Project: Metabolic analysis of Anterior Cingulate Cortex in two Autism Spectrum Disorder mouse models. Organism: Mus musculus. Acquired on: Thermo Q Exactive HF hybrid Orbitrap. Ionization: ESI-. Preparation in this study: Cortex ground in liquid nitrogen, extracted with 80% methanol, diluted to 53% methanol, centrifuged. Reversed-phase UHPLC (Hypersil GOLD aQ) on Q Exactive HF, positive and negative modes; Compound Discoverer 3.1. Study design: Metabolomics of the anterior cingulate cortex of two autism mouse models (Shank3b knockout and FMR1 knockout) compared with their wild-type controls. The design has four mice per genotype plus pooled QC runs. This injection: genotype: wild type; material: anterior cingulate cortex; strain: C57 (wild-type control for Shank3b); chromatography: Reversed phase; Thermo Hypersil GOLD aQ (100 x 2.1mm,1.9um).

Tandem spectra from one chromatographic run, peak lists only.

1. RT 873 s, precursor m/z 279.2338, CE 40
279.2337:100 59.0139:1

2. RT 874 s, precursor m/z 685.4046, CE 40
381.1600:100 625.3828:49 363.1508:41 303.2344:12 302.3028:11 290.0635:10

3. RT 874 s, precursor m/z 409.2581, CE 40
303.2336:100 105.0176:46 152.9964:29 59.0140:28 78.9593:20 327.2339:16 304.2375:14 283.2442:11 302.2815:9 259.2444:6 104.0216:5 81.9035:3 324.0780:3

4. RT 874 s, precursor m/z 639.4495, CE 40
303.2334:100 395.1756:22 363.1505:9 59.0140:4 259.2449:4 302.3063:3 303.2731:2 78.9595:2 303.1930:2

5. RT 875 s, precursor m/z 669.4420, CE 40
365.2003:100 303.2335:50 120.9775:37 138.9879:13 364.2040:5 119.9812:4 347.1894:3 259.2434:3 164.2088:3 59.0137:3 569.5092:3 217.8232:3

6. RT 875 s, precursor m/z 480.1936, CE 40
480.2005:100 59.0140:50 303.2331:47 176.0201:21 255.2350:14 304.2379:14 436.2056:8 302.2735:7 116.9290:5 302.3109:5 422.1197:4 386.3723:3 152.9966:3 89.9939:3

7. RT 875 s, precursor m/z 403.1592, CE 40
99.9261:100 116.9289:63 115.9211:48 403.1592:37 399.1281:4 253.0183:4 100.9339:4 385.1487:3

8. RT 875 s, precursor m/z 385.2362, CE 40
303.2334:100 59.0140:28 385.2373:24 259.2441:7

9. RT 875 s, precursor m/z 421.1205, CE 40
421.1186:100 251.9227:25 237.8705:18 233.9116:16 261.9427:11 234.9183:11 236.8633:11 99.9264:9 406.0952:7 177.9034:7 246.9204:4 275.9580:4 403.1081:3 235.8928:3 237.9081:3 236.8948:3 253.8677:3 318.0085:2 238.8779:2 88.0354:2

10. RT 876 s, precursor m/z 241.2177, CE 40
241.2178:100 225.0263:1

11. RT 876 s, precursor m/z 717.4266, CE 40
168.9634:100 413.1861:60 303.2331:29 154.9480:24 186.9738:6 381.1595:4 397.1519:3 302.2809:3 59.0139:2

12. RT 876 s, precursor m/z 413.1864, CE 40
168.9634:100 154.9478:25 413.1868:14 186.9737:7 381.1605:5 395.1783:3 363.1501:3 397.1539:2

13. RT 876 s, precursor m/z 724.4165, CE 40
724.4142:100 303.2340:46 304.2373:33 480.1958:15 59.0140:11 78.9594:7 302.2889:5 479.1900:5 259.2455:5 224.9287:4 378.4373:4 253.9930:4 63.9136:4 69.8901:4 176.8735:4

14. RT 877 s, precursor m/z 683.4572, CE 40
303.2333:100 379.2154:87 134.9930:78 365.2001:39 302.3095:35 153.0036:23 302.2685:19 347.1893:15 78.9594:13 133.9959:13 120.9777:12 275.2758:10 185.9458:9 149.1128:8

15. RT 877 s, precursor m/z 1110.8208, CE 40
303.2334:100 792.5579:55 281.2493:28 78.9592:7 259.2447:7 302.2794:6 506.3237:3 303.2741:3 329.2487:3 88.0625:2 450.7627:2 1031.2074:2 170.1730:2

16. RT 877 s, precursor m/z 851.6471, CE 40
303.2336:100 302.2900:8 259.2437:5 607.3733:4 303.2740:3 303.1925:2 59.0140:2

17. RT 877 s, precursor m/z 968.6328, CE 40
968.6351:100 303.2335:22 302.2907:4 304.2369:3 646.0667:2 570.1963:2 206.9444:2 447.6977:2 257.3016:2 242.1543:2 316.9304:2 266.0053:2 895.1340:2 657.0507:2 259.2443:2 281.2787:2

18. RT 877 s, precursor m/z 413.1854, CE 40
168.9635:100 154.9479:24 413.1861:12 186.9737:7 381.1598:5 363.1513:3 395.1762:3 397.1557:2

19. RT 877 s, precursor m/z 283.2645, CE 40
283.2657:100 70.8159:1

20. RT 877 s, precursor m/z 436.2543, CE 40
303.2328:100 132.0133:69 152.9958:66 78.9591:57 302.2806:49 154.0000:17 118.0145:15 289.9138:14 235.1983:13 54.9656:13 76.0560:12 74.9662:11

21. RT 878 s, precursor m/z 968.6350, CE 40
968.6363:100 303.2333:22 302.3096:8 302.2690:6 215.0891:3

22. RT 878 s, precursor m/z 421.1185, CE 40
421.1185:100 251.9228:26 237.8706:19 233.9119:14 236.8626:14 234.9188:12 261.9434:10 99.9262:8 406.0962:7 235.8916:6 302.2798:5 403.1081:5 177.9038:4 236.8976:4 246.9196:4 238.8767:4 275.9600:3 253.8642:3 237.9063:3 302.9805:3 184.9270:2 115.9210:2 149.1114:2 407.2084:2 395.1855:2

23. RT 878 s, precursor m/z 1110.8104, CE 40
303.2333:100 792.5557:53 281.2489:22 302.2771:8 259.2434:8 78.9591:7 302.3185:4 506.3239:4 781.6815:3 380.0562:2 456.6717:2 205.1655:2

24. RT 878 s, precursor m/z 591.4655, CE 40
129.0560:100 354.3669:84 87.2606:71 386.4768:71 233.6401:70 91.3840:67 175.5943:63

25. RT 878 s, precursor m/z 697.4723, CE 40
303.2331:100 411.2023:29 131.0136:14 252.3264:12 77.1261:12 63.7524:11 63.8017:11 55.7833:11

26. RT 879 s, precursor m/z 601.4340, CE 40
279.2337:100

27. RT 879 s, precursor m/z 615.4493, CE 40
279.2337:100 302.2942:8

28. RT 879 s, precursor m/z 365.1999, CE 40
120.9774:100 365.2019:28 138.9880:21 323.1886:4 119.9815:4 180.9901:3 196.2295:3 146.1530:3

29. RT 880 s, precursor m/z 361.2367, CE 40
279.2339:100 361.2389:21 59.0141:19

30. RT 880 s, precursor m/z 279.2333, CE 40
279.2337:100 279.3062:1 279.1429:1 279.1565:1
